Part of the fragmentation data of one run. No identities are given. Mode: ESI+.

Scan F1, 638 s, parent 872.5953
87.0455   19 / 117.0907   2 / 145.0865   2 / 200.1249   5 / 203.1308   8 / 204.1367   2 / 226.9581   3 / 229.1458   4 / 261.1745   3 / 319.2147   2 / 417.2570   2 / 870.1206   5 / 870.6167   3 / 872.5964   100

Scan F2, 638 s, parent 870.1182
87.0455   100 / 88.0493   7 / 117.0928   12 / 145.0894   11 / 175.1351   14 / 200.1266   31 / 203.1316   35 / 226.9543   8 / 233.1785   7 / 261.1741   18 / 319.2184   13 / 359.2045   7 / 417.2518   7 / 870.1167   18

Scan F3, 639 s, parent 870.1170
81.0312   7 / 87.0457   100 / 88.0495   8 / 117.0927   11 / 145.0870   12 / 175.1359   13 / 200.1249   20 / 203.1308   46 / 204.1368   7 / 226.9528   11 / 229.1467   9 / 258.1662   9 / 261.1726   16 / 870.1113   14

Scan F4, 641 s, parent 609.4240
90.9777   5 / 117.0942   6 / 282.2787   5 / 380.2473   4 / 438.8010   4 / 447.2999   4 / 467.3166   5 / 496.8352   4 / 563.3777   4 / 588.4067   5 / 609.4240   100

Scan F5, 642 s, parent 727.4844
87.0469   14 / 158.9619   7 / 203.1331   6 / 216.9259   26 / 226.9563   32 / 724.8262   19 / 725.1674   32 / 725.4986   22 / 725.8219   14 / 727.4866   100

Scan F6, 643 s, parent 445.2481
90.9799   9 / 107.9676   5 / 184.8929   14 / 341.1971   6 / 399.2435   20 / 443.3434   21 / 445.2497   100

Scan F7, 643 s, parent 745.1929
81.0320   8 / 87.0468   11 / 117.0922   8 / 157.1220   8 / 216.9242   8 / 226.9585   9 / 313.2064   9 / 380.2554   6 / 438.2972   6 / 467.3143   9 / 525.3593   8 / 554.3845   6 / 679.4691   10 / 745.1929   100

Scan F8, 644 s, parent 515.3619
80.9514   4 / 90.9766   6 / 158.9678   7 / 184.8940   5 / 226.9557   7 / 513.4243   4 / 515.3656   100

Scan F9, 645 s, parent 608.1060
158.9668   100 / 206.8965   43 / 216.9216   55 / 226.9551   75 / 371.2394   49 / 380.2514   59 / 389.2552   89 / 409.2791   46 / 438.2987   44 / 447.2988   88 / 496.3436   57 / 505.3398   44 / 563.3768   59 / 605.4128   74

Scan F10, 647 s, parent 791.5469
81.0338   2 / 99.0831   6 / 115.0782   4 / 157.1253   10 / 177.1217   3 / 206.1425   3 / 215.1684   2 / 216.9265   10 / 218.9214   3 / 226.9552   5 / 233.1779   2 / 352.9113   2 / 756.5221   2 / 791.5496   100

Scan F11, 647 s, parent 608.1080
80.9489   100 / 87.0466   45 / 90.9774   43 / 158.9691   48 / 200.9557   50 / 283.2684   50 / 380.2486   45 / 438.2877   41 / 447.3000   87 / 467.3151   43 / 505.3448   56 / 563.3775   39 / 605.4060   90 / 606.4311   39

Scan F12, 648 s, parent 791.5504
99.0815   2 / 115.0764   3 / 117.0927   2 / 157.1246   13 / 177.1228   2 / 215.1675   3 / 216.9262   5 / 226.9557   7 / 352.9037   3 / 756.5038   2 / 757.0070   2 / 768.5350   1 / 789.5547   2 / 791.5455   100

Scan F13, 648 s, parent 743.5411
117.0928   91 / 157.1274   53 / 175.1350   92 / 186.1284   90 / 200.1246   63 / 226.9601   53 / 389.2583   76 / 447.3045   73 / 467.3259   59 / 496.3335   61 / 505.3443   61 / 679.4738   100 / 741.5032   52 / 741.9979   55

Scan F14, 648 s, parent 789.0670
99.0812   17 / 115.0778   11 / 157.1244   64 / 175.1331   9 / 215.1680   17 / 216.9288   25 / 226.9568   19 / 371.2479   9 / 769.0366   9 / 785.5323   53 / 786.0298   100 / 786.5377   56 / 787.0330   21 / 787.5463   10

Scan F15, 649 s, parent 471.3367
107.9688   4 / 425.2944   5 / 471.3372   100

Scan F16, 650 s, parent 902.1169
87.0454   22 / 145.0893   4 / 200.1233   6 / 203.1303   9 / 226.9576   4 / 229.1464   4 / 261.1723   3 / 319.2169   3 / 341.2028   2 / 417.2494   2 / 899.1359   4 / 899.6431   4 / 900.1457   3 / 902.1174   100

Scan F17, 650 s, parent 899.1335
87.0456   100 / 99.0827   11 / 117.0928   17 / 145.0890   10 / 157.1207   9 / 175.1360   14 / 200.1242   24 / 203.1314   70 / 226.9605   17 / 229.1445   10 / 261.1755   18 / 319.2180   21 / 814.5522   9 / 899.1259   28

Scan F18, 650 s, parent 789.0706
99.0836   21 / 157.1249   34 / 158.9659   10 / 216.9250   25 / 226.9534   20 / 756.5125   10 / 763.8584   10 / 785.5294   86 / 786.0311   100 / 786.5305   35 / 787.0279   21 / 787.2072   10 / 787.5527   11

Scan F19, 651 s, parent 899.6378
87.0452   100 / 88.0489   11 / 117.0913   17 / 145.0882   15 / 157.1239   9 / 175.1358   10 / 200.1242   13 / 203.1316   41 / 226.9535   18 / 229.1439   8 / 258.1676   10 / 319.2163   11 / 417.2538   9 / 899.6443   31

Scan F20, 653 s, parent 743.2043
87.0456   48 / 117.0916   40 / 216.9280   56 / 226.9553   74 / 438.2933   62 / 447.3050   42 / 467.3158   100 / 467.8166   45 / 496.3376   75 / 505.3488   42 / 525.3594   51 / 525.8618   43 / 621.4266   52 / 737.5250   56

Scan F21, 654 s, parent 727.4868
87.0460   11 / 158.9662   14 / 177.1150   5 / 216.9264   12 / 218.9225   10 / 226.9548   32 / 417.2508   5 / 420.8921   6 / 705.4684   6 / 724.8283   15 / 725.1684   27 / 725.4980   32 / 725.8335   14 / 727.4859   100

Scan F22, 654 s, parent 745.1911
157.1068   6 / 175.1353   6 / 226.9554   6 / 380.2499   7 / 389.2549   6 / 409.2747   8 / 409.7737   5 / 438.2943   10 / 447.3014   6 / 467.3163   9 / 496.3395   6 / 505.3344   6 / 621.4255   7 / 745.1950   100

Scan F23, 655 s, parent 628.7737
90.9786   6 / 117.0949   4 / 158.9661   21 / 175.1319   5 / 186.1291   4 / 226.9563   15 / 371.2461   4 / 380.2539   4 / 389.2571   5 / 429.2938   4 / 438.2983   3 / 563.3843   6 / 621.4276   4 / 628.7705   100

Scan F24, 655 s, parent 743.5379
117.0926   62 / 175.1355   51 / 233.1761   51 / 389.2586   51 / 409.2744   76 / 438.2923   85 / 467.3205   100 / 505.3438   44 / 525.3594   47 / 525.8699   40 / 563.3823   46 / 621.4254   53 / 679.4675   47 / 742.0099   42

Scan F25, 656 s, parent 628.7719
90.9786   9 / 117.0920   4 / 158.9659   10 / 218.9250   3 / 226.9546   10 / 313.2013   3 / 389.2573   5 / 409.7665   2 / 447.2988   5 / 505.3388   5 / 563.3855   4 / 621.4175   3 / 626.4244   3 / 628.7711   100

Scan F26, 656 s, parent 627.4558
90.9769   32 / 117.0913   32 / 158.9664   100 / 216.9279   66 / 226.9564   55 / 371.2571   24 / 380.2525   48 / 389.2572   26 / 447.3015   54 / 496.3332   28 / 505.3382   23 / 563.3909   28 / 622.4282   25 / 625.4113   34

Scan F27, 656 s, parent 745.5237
87.0467   9 / 157.1264   9 / 216.9254   10 / 371.2473   8 / 380.2481   13 / 389.2647   11 / 409.2777   9 / 438.2996   15 / 447.3006   11 / 467.3206   18 / 525.3629   15 / 554.3773   11 / 612.4256   9 / 745.5248   100

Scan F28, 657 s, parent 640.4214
87.0460   8 / 107.9690   5 / 158.9644   7 / 216.9280   7 / 310.3229   5 / 617.4203   8 / 637.4195   5 / 640.4213   100

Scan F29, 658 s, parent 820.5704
87.0464   9 / 99.0865   5 / 157.1241   23 / 177.1251   4 / 215.1666   10 / 216.9264   11 / 226.9581   13 / 763.5206   5 / 764.1968   5 / 764.5294   4 / 817.2320   4 / 817.5419   5 / 818.5822   5 / 820.5668   100

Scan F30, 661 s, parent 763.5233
87.0454   28 / 158.9654   11 / 200.1227   5 / 203.1300   11 / 216.9268   12 / 226.9554   18 / 229.1453   8 / 233.1814   7 / 341.1969   4 / 727.4884   6 / 744.8549   9 / 745.1839   7 / 748.5299   5 / 763.5218   100

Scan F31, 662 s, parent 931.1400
87.0455   24 / 99.0819   3 / 117.0911   3 / 200.1244   6 / 203.1321   10 / 216.9253   2 / 229.1478   4 / 261.1735   4 / 309.2837   6 / 389.2625   3 / 928.1611   4 / 928.6533   8 / 929.1721   6 / 931.1364   100

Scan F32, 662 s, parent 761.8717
87.0449   100 / 115.0762   18 / 117.0925   24 / 145.0923   17 / 158.9644   15 / 200.1264   15 / 216.9252   21 / 218.9263   27 / 226.9535   74 / 261.1748   23 / 417.2538   19 / 420.8878   17 / 749.1737   13 / 759.4916   17

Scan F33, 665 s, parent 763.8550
81.0317   5 / 87.0453   27 / 158.9687   12 / 200.1248   8 / 203.1307   13 / 216.9252   10 / 226.9528   28 / 261.1736   8 / 287.1897   6 / 727.4785   6 / 744.8565   5 / 745.1804   5 / 748.8403   7 / 763.8558   100

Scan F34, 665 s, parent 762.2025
87.0445   42 / 117.0917   32 / 175.1332   25 / 200.1241   59 / 204.1333   23 / 216.9258   32 / 226.9533   100 / 233.1774   24 / 261.1721   25 / 352.9044   23 / 420.8864   23 / 533.3331   23 / 727.4781   24 / 748.1793   31

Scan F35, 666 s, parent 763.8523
87.0449   33 / 90.9787   4 / 117.0941   4 / 145.0881   5 / 158.9640   7 / 203.1291   15 / 216.9225   7 / 226.9547   19 / 352.9076   5 / 475.2957   6 / 649.4235   4 / 727.4785   5 / 745.1862   6 / 763.8505   100

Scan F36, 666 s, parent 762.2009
81.0319   19 / 87.0462   65 / 117.0923   22 / 157.1243   18 / 158.9677   27 / 175.1359   21 / 203.1303   19 / 216.9249   22 / 226.9537   100 / 229.1474   18 / 233.1789   18 / 258.1693   18 / 707.4676   18 / 748.8474   24

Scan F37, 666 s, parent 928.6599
87.0454   100 / 88.0483   16 / 145.0888   15 / 157.1244   20 / 200.1263   22 / 203.1303   63 / 226.9547   47 / 233.1811   13 / 261.1725   30 / 309.2834   46 / 362.9299   15 / 591.3783   21 / 925.6482   16 / 926.3212   16

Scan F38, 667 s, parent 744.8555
87.0442   8 / 90.9788   10 / 117.0961   8 / 157.1050   7 / 158.9654   8 / 226.9544   10 / 243.9429   9 / 409.2791   8 / 447.2991   9 / 679.4719   9 / 741.5073   8 / 742.0162   9 / 742.5134   9 / 744.8519   100

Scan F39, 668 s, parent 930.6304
87.0448   15 / 117.0915   6 / 145.0848   6 / 203.1284   6 / 216.9244   9 / 226.9539   20 / 265.2552   5 / 283.2659   7 / 309.2793   11 / 352.9035   6 / 928.1608   5 / 928.6183   9 / 928.6691   8 / 930.6323   100

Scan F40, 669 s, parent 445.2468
90.9778   11 / 158.9659   14 / 199.0755   9 / 399.2415   28 / 400.2487   7 / 443.2960   7 / 443.3375   19 / 445.2479   100

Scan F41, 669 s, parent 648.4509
90.9797   4 / 158.9657   12 / 216.9248   9 / 218.9227   5 / 226.9581   9 / 313.2001   4 / 351.2357   3 / 409.2714   4 / 438.2907   4 / 447.2958   3 / 563.3832   5 / 646.4411   28 / 646.9379   11 / 648.4496   100

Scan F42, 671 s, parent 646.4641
81.0330   62 / 117.0919   100 / 158.9676   70 / 175.1338   61 / 186.1272   67 / 216.9253   74 / 226.9535   87 / 244.1718   62 / 409.2749   72 / 447.2924   74 / 505.3468   60 / 563.3800   47 / 621.4218   96 / 643.4422   53

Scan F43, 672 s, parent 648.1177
87.0460   2 / 117.0900   3 / 158.9649   4 / 216.9232   5 / 226.9518   3 / 389.2543   3 / 409.2708   3 / 467.3125   2 / 505.3395   3 / 525.3593   3 / 563.3806   3 / 621.4217   2 / 646.4336   9 / 648.1172   100

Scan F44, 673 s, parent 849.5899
87.0451   8 / 157.1245   18 / 177.1186   3 / 215.1655   3 / 216.9219   6 / 218.9189   4 / 226.9570   12 / 235.1608   5 / 273.2061   3 / 410.8620   3 / 814.5483   7 / 815.0589   5 / 847.6220   3 / 849.5861   100

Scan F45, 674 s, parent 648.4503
186.1259   3 / 216.9232   4 / 389.2619   3 / 409.2701   3 / 438.3034   4 / 447.2996   4 / 467.3106   3 / 467.8205   3 / 505.3434   4 / 563.3876   5 / 621.4248   3 / 646.4343   5 / 646.9402   5 / 648.4504   100

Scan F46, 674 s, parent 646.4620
87.0465   59 / 117.0923   68 / 158.9662   47 / 175.1353   43 / 186.1290   57 / 380.2464   54 / 389.2575   70 / 409.2759   70 / 438.2949   81 / 447.2999   76 / 448.3049   43 / 505.3401   48 / 563.3848   100 / 621.4395   56

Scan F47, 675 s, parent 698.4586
158.9654   24 / 226.9553   44 / 675.9664   6 / 696.1578   5 / 696.8174   6 / 698.4624   100

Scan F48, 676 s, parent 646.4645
87.0454   42 / 117.0931   49 / 158.9664   40 / 186.1242   40 / 226.9558   57 / 313.1995   55 / 389.2589   53 / 409.2744   62 / 438.2919   54 / 447.2993   85 / 467.3141   47 / 505.3396   100 / 563.3832   59 / 621.4240   80

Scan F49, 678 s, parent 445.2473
80.9493   6 / 107.9671   6 / 199.0739   5 / 399.2398   30 / 443.3398   24 / 445.2477   100

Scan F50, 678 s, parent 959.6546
87.0460   16 / 203.1316   7 / 226.9541   9 / 261.1736   6 / 283.2658   8 / 309.2822   25 / 310.2804   6 / 352.9011   6 / 955.6703   6 / 956.3620   5 / 957.1856   13 / 957.6722   18 / 958.0131   9 / 959.6588   100

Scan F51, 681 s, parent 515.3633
90.9770   9 / 158.9649   10 / 184.8907   6 / 226.9532   5 / 469.3154   5 / 515.3610   100

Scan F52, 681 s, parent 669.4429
87.0443   13 / 90.9765   17 / 158.9664   47 / 226.9547   90 / 362.9263   8 / 646.4434   6 / 648.1124   25 / 648.4589   25 / 648.7896   11 / 666.7847   20 / 667.1258   25 / 667.4634   46 / 667.7949   30 / 669.4373   100

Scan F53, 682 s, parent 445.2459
90.9769   10 / 107.9669   5 / 158.9646   7 / 184.8883   7 / 216.9260   7 / 399.2397   30 / 400.2514   5 / 443.3381   24 / 445.2465   100

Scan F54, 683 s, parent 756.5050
87.0451   28 / 157.1237   6 / 158.9655   9 / 216.9252   14 / 218.9234   9 / 226.9534   31 / 227.9594   6 / 756.5074   100

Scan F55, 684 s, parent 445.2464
80.9497   5 / 90.9773   11 / 158.9667   6 / 341.1978   8 / 399.2381   33 / 443.3083   10 / 443.3358   16 / 445.2452   100

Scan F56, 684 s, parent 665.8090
87.0459   25 / 90.9766   24 / 117.0927   6 / 158.9652   43 / 175.1360   9 / 203.1297   6 / 226.9534   100 / 294.9426   5 / 563.3794   8 / 648.4508   6 / 662.4485   12 / 662.8979   7 / 663.4283   14

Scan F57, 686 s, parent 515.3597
90.9772   7 / 158.9682   11 / 226.9529   9 / 243.9450   6 / 513.4033   5 / 515.3628   100

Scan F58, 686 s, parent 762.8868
117.0918   34 / 175.1364   20 / 200.1235   18 / 216.9260   33 / 226.9534   100 / 233.1731   17 / 351.2290   18 / 409.2747   27 / 420.8853   17 / 438.7970   17 / 467.3159   17 / 525.3568   19 / 727.4870   24 / 737.5073   18

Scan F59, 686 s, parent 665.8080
87.0458   20 / 90.9793   19 / 158.9665   44 / 175.1326   8 / 203.1297   8 / 226.9525   100 / 409.2724   8 / 438.2932   6 / 497.3491   6 / 505.3429   6 / 563.3806   6 / 663.3835   6 / 663.4265   7 / 663.4653   12

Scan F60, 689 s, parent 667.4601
87.0451   11 / 90.9772   4 / 158.9659   11 / 203.1302   3 / 226.9547   25 / 389.2552   4 / 409.2698   3 / 438.2947   3 / 447.2953   5 / 505.3372   3 / 563.3731   3 / 651.7777   3 / 652.1099   3 / 667.4594   100

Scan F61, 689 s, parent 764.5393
158.9683   8 / 216.9262   7 / 226.9534   38 / 380.2515   6 / 389.2565   9 / 409.2716   10 / 438.2982   9 / 467.3206   8 / 496.8373   10 / 728.4845   6 / 737.5080   6 / 762.5198   12 / 763.0214   17 / 764.5367   100

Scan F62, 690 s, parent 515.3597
90.9773   9 / 158.9667   7 / 175.9601   4 / 184.8865   4 / 226.9518   10 / 513.3452   4 / 515.3610   100

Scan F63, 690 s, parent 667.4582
87.0448   9 / 117.0939   3 / 158.9650   7 / 226.9536   19 / 313.2003   3 / 409.2717   3 / 438.2916   4 / 447.2974   3 / 467.8183   3 / 496.3351   3 / 505.3453   3 / 563.3818   3 / 621.4230   3 / 667.4598   100

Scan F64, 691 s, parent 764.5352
158.9661   10 / 175.1371   6 / 186.1258   9 / 226.9550   31 / 380.2524   5 / 447.2910   5 / 467.3145   10 / 496.3364   9 / 496.8355   5 / 525.3588   6 / 525.8580   6 / 762.5235   16 / 763.0164   11 / 764.5348   100

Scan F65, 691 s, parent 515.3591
90.9763   11 / 107.9676   8 / 158.9658   8 / 184.8912   4 / 243.9438   4 / 469.3162   5 / 513.3480   7 / 513.4128   4 / 515.3579   100

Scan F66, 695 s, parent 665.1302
87.0451   36 / 90.9781   23 / 117.0911   25 / 158.9642   33 / 186.1256   22 / 226.9535   100 / 389.2551   30 / 438.2954   37 / 447.2998   35 / 467.3127   33 / 496.3410   24 / 505.3394   27 / 563.3804   28 / 621.4286   31

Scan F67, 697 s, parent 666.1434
90.9770   20 / 117.0916   19 / 158.9641   40 / 186.1268   16 / 226.9544   100 / 380.2512   19 / 409.2730   21 / 438.2948   22 / 447.2949   27 / 467.3137   28 / 495.2687   18 / 505.3390   24 / 563.3779   17 / 621.4233   25

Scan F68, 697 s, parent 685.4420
87.0452   5 / 90.9779   6 / 158.9654   9 / 203.1318   4 / 216.9211   6 / 226.9529   10 / 667.4668   10 / 667.7909   6 / 668.1360   6 / 682.7167   4 / 683.4645   9 / 685.4427   100

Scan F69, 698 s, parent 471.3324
471.2617   4 / 471.3341   100

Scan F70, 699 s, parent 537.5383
281.2984   13 / 282.2825   100 / 283.2856   18 / 284.2861   4 / 299.3084   22 / 300.3109   7 / 537.5436   5

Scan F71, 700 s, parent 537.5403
281.2979   13 / 282.2819   100 / 283.2846   17 / 299.3086   24 / 300.3112   6 / 537.5411   4

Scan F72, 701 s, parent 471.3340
468.3015   4 / 471.3343   100

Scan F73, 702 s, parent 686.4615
87.0454   14 / 90.9748   3 / 157.1251   2 / 158.9650   3 / 203.1317   3 / 216.9243   4 / 226.9495   4 / 423.7695   2 / 620.4464   2 / 667.4578   8 / 667.7997   4 / 668.1319   4 / 671.1246   4 / 686.4601   100

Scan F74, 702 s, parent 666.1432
90.9782   14 / 117.0921   12 / 158.9658   59 / 175.1320   15 / 226.9529   100 / 294.9408   9 / 362.9277   12 / 389.2660   12 / 409.2704   10 / 447.2982   11 / 467.3104   12 / 505.3394   10 / 621.4279   11 / 663.4526   14

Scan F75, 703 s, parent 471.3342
471.2767   6 / 471.3326   100

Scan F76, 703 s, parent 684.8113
87.0443   84 / 90.9774   25 / 117.0916   43 / 158.9655   37 / 200.1226   46 / 203.1305   42 / 216.9230   41 / 226.9546   100 / 258.1666   36 / 287.1807   29 / 341.1992   42 / 475.2933   30 / 671.1302   49 / 682.4219   32

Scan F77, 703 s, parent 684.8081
87.0447   100 / 117.0886   16 / 145.0887   17 / 158.9668   19 / 175.1321   12 / 203.1305   17 / 216.9230   14 / 226.9525   34 / 261.1742   20 / 481.3129   13 / 533.3394   18 / 670.7881   35 / 671.1240   16 / 671.7972   13

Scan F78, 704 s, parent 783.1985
87.0440   22 / 117.0928   5 / 200.1222   13 / 203.1287   13 / 226.9520   11 / 229.1449   4 / 417.2447   6 / 649.4271   4 / 763.8524   4 / 764.1993   4 / 767.8688   5 / 779.5343   7 / 780.5206   6 / 783.1993   100

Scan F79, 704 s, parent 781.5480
87.0449   100 / 117.0924   25 / 145.0865   23 / 158.9649   30 / 200.1238   52 / 203.1311   46 / 226.9521   30 / 229.1456   21 / 261.1711   24 / 597.3959   23 / 713.4821   19 / 767.8631   25 / 779.0000   27 / 779.5272   65

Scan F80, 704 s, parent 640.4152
87.0440   8 / 90.9758   7 / 200.9550   6 / 226.9523   11 / 283.2599   6 / 640.4157   100

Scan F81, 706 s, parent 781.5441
81.0323   26 / 87.0447   100 / 117.0889   23 / 200.1198   29 / 203.1288   52 / 216.9247   24 / 226.9531   73 / 229.1432   25 / 287.1852   29 / 417.2425   24 / 533.3306   28 / 759.1672   22 / 778.5358   21 / 779.5304   46

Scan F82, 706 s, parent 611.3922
90.9769   5 / 158.9639   9 / 200.9527   9 / 226.9545   9 / 309.2828   11 / 611.3963   100

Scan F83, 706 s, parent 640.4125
90.9789   5 / 226.9528   10 / 283.2664   8 / 637.7716   6 / 640.4158   100

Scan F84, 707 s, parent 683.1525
87.0449   100 / 90.9782   24 / 117.0928   26 / 158.9656   34 / 175.1332   24 / 203.1285   24 / 226.9525   48 / 389.2522   23 / 409.2715   23 / 417.2471   22 / 467.3182   25 / 475.2884   23 / 496.3387   25 / 671.1232   21

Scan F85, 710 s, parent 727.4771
87.0446   11 / 90.9770   13 / 145.0894   8 / 158.9668   13 / 216.9260   16 / 226.9539   41 / 252.8819   8 / 320.8677   10 / 685.4424   9 / 724.8146   20 / 725.1558   39 / 725.4879   28 / 725.8194   16 / 727.4797   100

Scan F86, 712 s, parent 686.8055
87.0447   4 / 117.0922   3 / 157.1020   2 / 380.2534   3 / 389.2508   3 / 409.2698   3 / 438.2929   3 / 438.7956   2 / 447.2966   3 / 467.3095   3 / 505.3435   3 / 621.4244   3 / 679.4665   3 / 686.8065   100

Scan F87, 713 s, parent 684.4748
117.0910   80 / 175.1342   53 / 226.9532   96 / 389.2543   73 / 409.2670   95 / 438.2905   100 / 447.2950   64 / 467.3147   76 / 496.3346   55 / 505.3410   70 / 525.3516   53 / 563.3781   63 / 621.4262   75 / 679.4657   93

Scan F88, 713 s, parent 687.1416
87.0454   3 / 226.9535   3 / 389.2520   3 / 409.2705   3 / 438.2934   3 / 447.2957   3 / 496.3318   2 / 505.3374   3 / 525.3548   3 / 563.3762   3 / 621.4324   3 / 679.4697   3 / 685.4494   3 / 687.1435   100

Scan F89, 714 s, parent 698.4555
87.0412   8 / 158.9650   33 / 216.9306   6 / 226.9517   96 / 309.2787   6 / 362.9302   11 / 675.4459   7 / 675.9522   6 / 695.3577   6 / 695.4647   22 / 695.8026   13 / 696.1409   15 / 696.4678   14 / 698.4540   100

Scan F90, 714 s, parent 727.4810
87.0448   8 / 90.9769   8 / 158.9647   15 / 216.9218   18 / 218.9207   7 / 226.9514   20 / 685.4483   7 / 705.4916   7 / 705.8032   9 / 724.8172   29 / 725.1537   22 / 725.4826   27 / 725.8250   17 / 727.4762   100

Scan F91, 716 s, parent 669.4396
87.0453   6 / 90.9780   14 / 158.9655   36 / 159.9660   4 / 163.0000   6 / 226.9523   85 / 230.9868   4 / 362.9287   4 / 646.4294   4 / 666.7733   26 / 667.1116   23 / 667.4496   16 / 667.7725   11 / 669.4328   100

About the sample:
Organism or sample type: Mus musculus
Instrument: maXis
Study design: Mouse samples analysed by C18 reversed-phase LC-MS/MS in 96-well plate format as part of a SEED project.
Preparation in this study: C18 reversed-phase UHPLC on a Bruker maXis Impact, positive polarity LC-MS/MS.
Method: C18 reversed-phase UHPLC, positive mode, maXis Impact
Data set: SEED - select analysis files
Keywords: SEED
